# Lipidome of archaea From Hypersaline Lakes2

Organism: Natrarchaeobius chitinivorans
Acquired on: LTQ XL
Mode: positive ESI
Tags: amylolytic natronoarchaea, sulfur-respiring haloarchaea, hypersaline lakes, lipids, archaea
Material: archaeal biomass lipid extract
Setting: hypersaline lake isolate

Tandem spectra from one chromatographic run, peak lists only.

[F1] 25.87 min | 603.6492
[(123.1354,182)|(136.1332,68)|(137.1556,191)|(151.1876,316)|(159.1581,56)|(177.1593,282)|(183.0771,89)|(185.2013,62)|(189.2373,132)|(193.1170,120)|(210.8486,51)|(251.2585,1000)|(252.1694,129)|(263.2294,51)|(265.2508,589)|(266.2915,127)|(289.3440,83)|(303.2831,62)|(322.2487,78)|(354.3947,55)|(494.5585,84)|(511.7159,110)|(529.7061,551)|(530.5824,126)|(544.3822,52)|(547.5546,138)]

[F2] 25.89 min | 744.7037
[(406.4208,53)|(603.6042,1000)|(604.6528,405)|(729.5475,146)]

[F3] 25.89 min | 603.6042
[(121.0763,109)|(135.1500,512)|(137.1761,132)|(145.0904,102)|(161.1083,66)|(163.1852,292)|(187.1972,115)|(193.0999,81)|(205.2581,140)|(209.2659,46)|(215.2484,51)|(223.2236,80)|(245.2773,46)|(247.1475,106)|(251.3016,1000)|(261.3049,357)|(262.2243,78)|(265.3120,464)|(307.3127,424)|(325.3388,118)|(339.3525,470)|(340.2581,69)|(353.3304,153)|(356.7415,48)|(511.5667,269)|(529.6451,478)|(530.6036,152)|(547.7399,175)|(548.6550,53)|(585.7240,54)|(601.6955,111)]

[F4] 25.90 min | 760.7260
[(177.1577,33)|(285.2982,38)|(309.3015,41)|(329.2693,41)|(353.3817,33)|(378.4396,196)|(406.4127,306)|(547.4548,66)|(617.6013,136)|(618.6233,51)|(741.6442,54)|(742.8514,122)|(743.5668,1000)|(744.5471,452)|(745.5989,65)]

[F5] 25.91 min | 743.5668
[(161.1958,98)|(177.1954,451)|(221.1974,354)|(233.1278,100)|(239.2971,82)|(265.2509,562)|(285.2287,403)|(286.1898,74)|(299.2944,69)|(309.3398,433)|(329.3041,807)|(330.2700,171)|(353.3827,179)|(397.3115,344)|(417.2028,70)|(435.4094,83)|(441.3742,175)|(461.3135,73)|(479.6576,101)|(485.3589,185)|(505.5233,66)|(523.4915,91)|(529.4877,87)|(547.5012,1000)|(548.5172,145)|(549.4236,87)|(567.5645,84)|(593.3646,108)|(611.6289,111)|(655.5557,621)|(656.6616,116)|(699.4556,589)|(700.5289,157)|(723.6877,82)|(724.7354,127)|(725.5363,171)]

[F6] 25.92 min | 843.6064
[(221.2499,224)|(265.2271,398)|(309.2977,445)|(310.2668,69)|(311.1977,135)|(341.3893,784)|(342.3801,97)|(353.3004,454)|(385.2160,871)|(386.3494,152)|(397.3240,227)|(429.1266,117)|(441.4745,272)|(473.3253,101)|(485.4091,210)|(486.3217,76)|(491.5839,83)|(529.6030,107)|(535.5388,79)|(561.8610,70)|(573.3470,93)|(579.6230,88)|(580.7103,85)|(591.4412,1000)|(592.5064,153)|(605.3707,106)|(623.6840,137)|(667.6791,88)|(668.6472,99)|(711.6225,146)|(737.1424,98)|(755.5747,632)|(756.6331,157)|(799.4913,570)|(800.5165,99)|(824.8139,70)]

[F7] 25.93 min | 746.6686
[(603.6675,1000)|(604.6286,418)|(605.6221,102)|(729.5560,346)|(730.5498,122)]

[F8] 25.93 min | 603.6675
[(137.1255,145)|(145.1055,89)|(152.1974,110)|(165.2058,206)|(177.2184,194)|(179.2168,320)|(189.2340,88)|(191.1984,122)|(202.2196,81)|(209.1944,73)|(219.2130,89)|(224.1699,90)|(229.2879,83)|(238.2651,79)|(289.8541,94)|(317.2221,132)|(321.3640,472)|(325.2846,195)|(353.4371,263)|(511.7326,284)|(529.6308,1000)|(530.6652,279)|(531.5900,93)]

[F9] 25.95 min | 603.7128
[(125.1617,38)|(133.1314,61)|(137.1711,93)|(151.1281,203)|(159.1998,42)|(163.1197,91)|(165.1627,121)|(175.1876,42)|(188.1843,48)|(195.2145,67)|(205.2045,76)|(209.2242,77)|(223.1981,56)|(265.2520,215)|(279.3096,1000)|(281.1057,39)|(511.6660,51)|(529.7014,425)|(530.6730,116)|(547.6469,92)|(549.1603,53)|(601.7475,55)]

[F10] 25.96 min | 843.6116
[(177.1699,316)|(221.2610,408)|(223.1633,113)|(265.2661,410)|(266.3127,97)|(309.3249,495)|(311.3680,102)|(341.3062,1000)|(353.2742,727)|(371.4596,100)|(385.3500,921)|(386.3615,196)|(397.2769,483)|(441.1841,409)|(485.4502,288)|(529.3604,228)|(535.6622,190)|(547.4838,93)|(573.4999,86)|(579.6422,175)|(591.3967,997)|(592.5898,208)|(605.3663,125)|(623.5314,228)|(667.5295,123)|(693.5270,97)|(711.5413,181)|(712.6003,106)|(737.3757,225)|(755.5986,674)|(756.6841,203)|(799.6087,580)|(800.5004,257)|(825.4161,234)|(826.4010,82)|(841.8076,151)]

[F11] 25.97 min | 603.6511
[(151.1593,144)|(159.0550,54)|(163.1717,163)|(177.1618,66)|(179.1696,139)|(187.2318,38)|(191.1728,103)|(205.2298,35)|(223.1677,94)|(233.2720,423)|(235.2847,47)|(237.2701,103)|(247.2617,46)|(251.2619,733)|(252.2747,196)|(265.3255,247)|(277.3320,31)|(279.3331,1000)|(307.2854,334)|(325.3572,49)|(336.3522,172)|(339.2534,172)|(340.3220,50)|(353.4125,213)|(511.6060,114)|(529.5490,347)|(530.6074,56)|(547.7715,128)]

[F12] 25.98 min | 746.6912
[(603.6671,1000)|(604.6926,428)|(605.6678,93)|(729.6016,297)|(730.5908,122)]

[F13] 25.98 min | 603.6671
[(121.1409,91)|(133.1185,61)|(136.1482,85)|(137.0396,137)|(163.1205,135)|(165.2097,185)|(167.2133,55)|(179.1885,177)|(180.9727,76)|(189.1578,43)|(225.2225,47)|(233.2235,373)|(251.3153,954)|(252.3195,177)|(265.3017,250)|(266.3336,60)|(309.3812,60)|(325.2771,85)|(335.4055,1000)|(336.3896,126)|(351.3861,88)|(511.4590,132)|(512.5616,48)|(529.6382,406)|(530.5423,135)|(531.7162,56)|(547.7249,99)|(548.7716,69)]

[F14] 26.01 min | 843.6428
[(177.1378,234)|(219.2140,79)|(223.1866,106)|(265.2631,446)|(297.2888,104)|(309.2857,447)|(311.2375,74)|(327.2882,81)|(341.3308,826)|(342.2302,147)|(355.2823,72)|(385.3043,1000)|(386.4653,181)|(397.3018,386)|(399.4540,80)|(429.2273,88)|(441.3642,207)|(485.3613,133)|(517.3427,116)|(529.3449,170)|(535.6141,169)|(573.4179,183)|(579.6227,162)|(580.6104,105)|(591.4751,936)|(592.6363,134)|(623.5870,76)|(649.3825,104)|(667.7580,117)|(668.7932,107)|(693.5269,65)|(711.6689,224)|(755.7343,543)|(756.5450,161)|(799.6630,589)|(800.6756,251)]

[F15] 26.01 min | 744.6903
[(406.4603,32)|(603.6271,1000)|(604.5806,394)|(729.5803,127)]

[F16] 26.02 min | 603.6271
[(131.1044,36)|(145.1765,43)|(149.1853,249)|(150.1041,42)|(163.1432,182)|(165.1422,219)|(167.1781,38)|(173.1344,85)|(177.0705,96)|(189.1994,31)|(205.1745,70)|(207.1425,34)|(209.2308,72)|(215.2441,39)|(223.1530,33)|(237.2334,108)|(252.3060,130)|(261.3278,193)|(265.3237,300)|(280.3520,124)|(306.8375,42)|(317.3926,35)|(325.3660,89)|(335.4092,1000)|(336.3934,136)|(339.3398,144)|(351.3778,87)|(511.5948,58)|(529.7186,198)|(530.6647,190)|(547.6925,44)]

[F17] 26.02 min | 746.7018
[(603.6157,1000)|(604.6685,447)|(605.6163,103)|(729.5486,316)|(730.5089,112)]

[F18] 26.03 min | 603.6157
[(132.9685,42)|(147.1707,54)|(151.1460,109)|(163.1994,86)|(219.1906,44)|(223.2211,34)|(233.2919,265)|(247.1171,52)|(251.2922,696)|(252.1058,73)|(262.2344,56)|(265.2959,73)|(279.3315,1000)|(309.7557,48)|(321.3857,85)|(325.3375,32)|(335.3780,898)|(337.3353,115)|(341.8307,38)|(351.3932,64)|(353.3240,65)|(529.7025,297)|(530.6793,74)|(547.7129,33)]

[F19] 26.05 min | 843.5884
[(177.1985,393)|(219.2204,127)|(221.1596,256)|(223.2521,120)|(265.2344,460)|(297.2784,200)|(309.2716,490)|(310.2911,100)|(341.3367,936)|(353.2262,550)|(354.3348,120)|(384.6815,94)|(385.3364,843)|(386.2902,169)|(397.3582,370)|(441.2335,306)|(485.3481,231)|(491.6016,122)|(503.5455,133)|(517.2181,91)|(529.4102,103)|(535.5086,219)|(573.3553,154)|(579.4635,154)|(591.3945,1000)|(592.5571,88)|(605.5104,159)|(649.4359,117)|(667.6541,88)|(711.6961,125)|(737.4417,161)|(755.4879,704)|(756.6214,110)|(799.6833,500)|(800.5510,191)|(825.6951,168)]

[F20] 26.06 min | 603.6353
[(159.1651,55)|(161.1581,66)|(163.2117,70)|(177.2225,177)|(178.1947,33)|(181.1408,61)|(205.0807,47)|(209.1853,39)|(217.2563,40)|(229.1807,35)|(234.2921,64)|(251.2928,672)|(261.3253,396)|(307.3400,224)|(309.3347,31)|(323.2187,46)|(335.3835,1000)|(336.3205,215)|(339.3706,70)|(511.4481,110)|(512.7361,39)|(529.7193,161)|(530.6589,168)|(547.7169,113)|(601.5474,50)|(603.6431,402)]

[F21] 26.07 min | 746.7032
[(603.6265,1000)|(604.6668,447)|(605.6881,108)|(729.5556,407)|(730.5451,159)]

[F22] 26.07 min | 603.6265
[(121.0012,121)|(135.1707,420)|(163.2072,170)|(173.2204,51)|(175.1703,76)|(177.2140,208)|(179.0930,82)|(181.1106,68)|(187.2004,75)|(201.2471,92)|(261.3228,453)|(262.2914,97)|(280.3169,507)|(308.2958,88)|(309.2744,80)|(321.3318,52)|(323.1169,99)|(325.3915,160)|(335.2756,1000)|(336.3334,161)|(351.3469,65)|(354.4009,58)|(459.3186,53)|(529.5666,641)|(530.6114,79)|(547.4364,68)|(548.2963,52)]

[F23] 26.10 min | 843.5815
[(177.2033,323)|(219.0994,104)|(221.2084,241)|(265.2235,460)|(309.2080,427)|(311.3215,81)|(341.3264,662)|(342.3734,113)|(353.3839,505)|(385.2498,897)|(386.3320,198)|(397.2012,422)|(398.3300,89)|(399.4222,104)|(441.4220,134)|(459.4036,82)|(485.4821,239)|(503.2983,111)|(529.3746,103)|(561.2182,114)|(573.5549,143)|(579.6365,223)|(591.5079,1000)|(592.5841,140)|(605.2364,110)|(623.6122,170)|(667.6496,111)|(711.5411,172)|(712.5606,90)|(737.3199,130)|(754.8806,95)|(755.7820,419)|(756.7640,101)|(797.4702,94)|(799.6001,500)|(825.7339,90)]

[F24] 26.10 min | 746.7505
[(547.4943,33)|(603.7231,1000)|(604.7263,386)|(605.6789,85)|(729.5632,497)|(730.5504,174)]

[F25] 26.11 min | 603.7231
[(123.1291,109)|(136.1202,84)|(151.1049,200)|(152.1970,52)|(161.1707,36)|(163.1983,116)|(177.1361,107)|(191.2287,91)|(193.1911,45)|(197.2027,36)|(204.9899,58)|(223.2576,72)|(237.2112,78)|(247.2724,36)|(251.1953,459)|(265.2881,113)|(277.0471,63)|(279.2764,1000)|(280.3252,181)|(300.3194,40)|(307.3336,251)|(325.3128,48)|(338.3938,44)|(351.2512,32)|(352.0824,30)|(353.3546,80)|(495.0680,46)|(511.5849,82)|(529.6119,279)|(530.6281,112)|(547.5717,59)]

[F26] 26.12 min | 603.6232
[(135.0802,425)|(151.0660,191)|(159.1190,38)|(163.1777,186)|(165.1556,174)|(166.1192,46)|(167.1279,45)|(201.1691,57)|(205.1474,61)|(206.2537,39)|(209.0211,92)|(247.1744,61)|(251.3063,1000)|(265.2384,108)|(269.2890,38)|(317.2326,81)|(319.1739,45)|(323.3751,87)|(335.3270,889)|(336.3944,248)|(351.2789,70)|(353.3983,152)|(511.7236,64)|(529.7330,371)|(530.6780,149)|(547.8010,61)|(568.6411,40)|(601.6224,66)]

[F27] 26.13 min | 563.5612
[(121.1365,182)|(135.1200,295)|(137.1530,285)|(149.1165,255)|(167.1299,33)|(177.2050,66)|(233.2345,431)|(237.1926,44)|(239.2501,437)|(240.2399,97)|(251.3073,1000)|(295.2473,35)|(307.3333,341)|(308.3821,76)|(310.3406,49)|(313.3893,199)|(471.5359,48)|(489.3174,133)|(490.4363,134)|(507.4382,129)|(561.7147,48)]

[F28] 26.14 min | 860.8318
[(221.2451,33)|(265.2820,51)|(309.3520,43)|(341.4188,46)|(353.2555,45)|(385.2935,63)|(397.2475,33)|(591.4818,63)|(841.5836,201)|(842.7936,145)|(843.6899,1000)|(844.6880,424)]

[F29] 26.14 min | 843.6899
[(177.2131,301)|(265.2060,316)|(267.3076,97)|(309.2971,499)|(311.2631,83)|(339.3583,120)|(341.2507,597)|(353.1853,544)|(354.2424,72)|(383.3442,155)|(385.3872,642)|(386.3722,61)|(397.3741,321)|(441.3862,279)|(485.2593,249)|(491.6728,61)|(503.5107,93)|(529.4068,154)|(535.5336,70)|(573.3090,72)|(591.4180,1000)|(592.4402,111)|(603.5221,57)|(605.4484,71)|(623.6419,126)|(667.6029,77)|(693.4035,61)|(711.4921,173)|(753.6694,89)|(755.6074,394)|(756.6714,145)|(797.6470,72)|(799.0189,110)|(799.6387,427)|(800.6243,115)|(825.6851,61)]

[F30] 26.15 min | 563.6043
[(121.1253,1000)|(125.1575,172)|(133.0991,68)|(137.1563,951)|(152.0620,77)|(155.0773,70)|(160.9894,73)|(195.1719,85)|(207.1778,144)|(240.2518,177)|(279.1237,83)|(289.3006,114)|(295.2290,95)|(305.2522,75)|(308.3424,124)|(309.3200,120)|(314.2418,133)|(361.8140,64)|(471.5451,140)|(489.5614,445)|(507.5638,260)|(508.7282,134)|(561.5284,171)]

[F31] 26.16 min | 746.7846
[(177.1731,32)|(315.2421,35)|(353.2655,36)|(547.4963,59)|(603.6245,1000)|(604.6328,441)|(605.6544,87)|(729.4724,800)|(730.5491,297)|(731.6542,36)]

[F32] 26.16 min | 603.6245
[(123.1176,49)|(145.0983,107)|(153.1942,42)|(159.0855,38)|(163.0025,190)|(177.2296,57)|(179.1866,237)|(187.1634,61)|(199.1560,50)|(224.1280,47)|(238.1544,38)|(251.2388,1000)|(265.2338,144)|(277.1053,51)|(307.3766,353)|(323.3293,40)|(325.2810,134)|(333.2519,45)|(353.4158,44)|(354.3285,49)|(386.3709,98)|(407.4020,78)|(511.7077,179)|(529.7292,432)|(530.5577,185)|(547.5800,294)|(548.7394,52)|(567.7737,87)|(587.8759,87)]

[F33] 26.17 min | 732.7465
[(301.1943,32)|(309.3593,37)|(547.3647,94)|(563.5971,65)|(589.5853,806)|(590.6249,355)|(591.7028,157)|(592.7337,41)|(715.5119,1000)|(716.5491,392)|(717.6085,36)]

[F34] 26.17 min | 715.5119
[(175.0958,112)|(177.1200,374)|(213.2000,101)|(221.2448,289)|(227.2592,883)|(257.2412,485)|(258.1301,63)|(265.2683,358)|(267.2737,95)|(301.3178,533)|(309.3135,449)|(311.1970,63)|(345.1750,70)|(353.2933,305)|(397.3940,264)|(407.4702,61)|(433.0468,91)|(441.3404,155)|(451.4144,68)|(459.3095,151)|(485.2631,147)|(489.5701,80)|(503.3173,62)|(521.3220,171)|(529.1610,144)|(539.4460,92)|(547.4182,1000)|(548.5087,290)|(583.6254,107)|(584.4513,65)|(609.3557,103)|(627.5340,387)|(628.6417,136)|(671.3967,514)|(672.5373,166)|(697.3893,152)]

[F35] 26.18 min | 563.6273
[(119.1475,39)|(123.1305,365)|(124.0856,31)|(135.0745,527)|(136.1479,96)|(137.1396,357)|(141.0906,33)|(187.2071,52)|(223.1850,41)|(239.2364,1000)|(249.0985,43)|(265.1623,58)|(307.3477,399)|(308.7009,87)|(323.3857,35)|(471.6756,52)|(489.7287,244)|(561.4648,134)]

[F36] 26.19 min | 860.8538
[(221.1273,46)|(265.2511,51)|(309.3350,62)|(339.3335,32)|(341.2356,48)|(353.3546,67)|(385.3343,54)|(397.2939,41)|(441.2580,36)|(591.4442,75)|(841.6220,690)|(842.5704,280)|(843.6122,1000)|(844.6269,454)]

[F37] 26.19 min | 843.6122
[(177.2285,361)|(221.1389,417)|(223.2602,168)|(265.2187,773)|(267.2981,129)|(309.2083,542)|(311.2515,167)|(339.3303,469)|(340.3668,129)|(341.3469,642)|(353.2867,623)|(355.3304,154)|(383.2740,378)|(384.7035,272)|(385.3816,786)|(386.4567,147)|(397.3778,495)|(441.2823,348)|(485.2913,343)|(503.4028,268)|(529.3257,164)|(533.6727,128)|(573.5004,238)|(579.5638,153)|(591.5057,1000)|(592.4703,302)|(623.5847,187)|(710.8080,193)|(711.7330,183)|(753.5914,392)|(755.6053,495)|(756.6926,142)|(797.6796,292)|(798.6409,166)|(799.6002,366)|(800.6113,163)]

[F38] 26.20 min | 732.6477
[(257.3031,30)|(265.2087,30)|(301.2891,42)|(547.4622,63)|(563.6016,57)|(589.6435,497)|(590.5966,204)|(591.6544,73)|(715.5777,1000)|(716.5435,346)]

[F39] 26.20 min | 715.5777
[(161.2085,94)|(175.1454,90)|(177.1931,508)|(213.0915,64)|(221.1653,378)|(223.2481,136)|(227.2532,749)|(257.1479,417)|(258.2617,81)|(265.2579,479)|(301.1950,587)|(309.3088,377)|(353.3214,409)|(355.3062,83)|(389.3947,64)|(397.2875,329)|(433.1989,114)|(441.3800,167)|(451.5280,137)|(459.4510,144)|(485.3361,178)|(489.4612,76)|(495.5832,193)|(503.4468,82)|(529.3187,127)|(539.4964,194)|(547.4772,1000)|(548.4377,166)|(583.4517,157)|(584.4932,67)|(609.3757,147)|(627.5189,497)|(628.4880,132)|(671.5004,576)|(672.6268,101)|(697.2885,187)]

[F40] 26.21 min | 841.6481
[(177.1692,282)|(221.2291,334)|(265.1039,324)|(293.2841,61)|(309.2714,384)|(339.4116,590)|(341.3033,60)|(353.3434,378)|(381.4685,115)|(383.1884,479)|(397.2283,311)|(425.1992,70)|(427.3713,61)|(441.3782,163)|(459.3215,73)|(485.1992,238)|(503.4739,111)|(529.3959,196)|(533.5538,104)|(559.5281,78)|(573.5106,104)|(577.5141,138)|(591.3864,1000)|(592.5419,109)|(603.5721,104)|(621.7398,174)|(647.4932,70)|(665.6227,111)|(691.2911,81)|(709.7183,154)|(735.5813,92)|(753.6363,464)|(754.8521,147)|(797.6558,688)|(798.6472,165)|(823.6133,83)]
